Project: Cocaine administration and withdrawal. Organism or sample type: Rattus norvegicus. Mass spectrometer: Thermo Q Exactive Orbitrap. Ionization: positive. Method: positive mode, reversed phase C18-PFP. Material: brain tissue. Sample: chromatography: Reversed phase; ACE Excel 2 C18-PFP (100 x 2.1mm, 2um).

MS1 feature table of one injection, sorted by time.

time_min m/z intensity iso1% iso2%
4.45 241.4 3.3e4 - -
4.46 669.9 1.1e5 32 -
4.46 498.5 5.5e4 30 -
4.46 494.3 3.8e4 - -
4.47 951.9 7.5e4 - -
4.47 513.6 5.8e4 - -
4.47 503.1 4.9e4 44 -
4.47 938.4 4.0e4 85 -
4.47 995.7 3.8e4 - -
4.47 946.1 3.5e4 80 -
4.47 953.8 3.4e4 - -
4.47 236.0 3.3e4 - -
4.47 775.8 3.1e4 - -
4.47 684.6 9.2e4 39 23
4.47 877.3 6.0e4 - -
4.47 500.8 5.4e4 - -
4.47 512.5 4.3e4 - -
4.47 954.3 4.1e4 - -
4.47 504.9 3.4e4 - -
4.47 928.6 3.4e4 - -
4.47 892.1 3.4e4 - -
4.47 879.0 3.2e4 - -
4.47 673.3 3.1e4 - -
4.47 932.5 3.1e4 - -
4.47 844.6 3.1e4 50 -
4.48 872.3 1.1e5 79 25
4.48 809.1 9.2e4 - -
4.48 465.1 9.1e4 - -
4.48 878.4 8.2e4 49 -
4.48 247.2 7.7e4 - -
4.48 944.1 6.7e4 35 -
4.48 939.2 6.2e4 53 -
4.48 888.6 6.0e4 48 -
4.48 851.1 5.7e4 - -
4.48 886.2 5.5e4 73 -
4.48 880.4 5.1e4 61 -
4.48 466.5 4.9e4 - -
4.48 518.6 4.2e4 - -
4.48 874.0 4.1e4 - -
4.48 856.7 4.0e4 - -
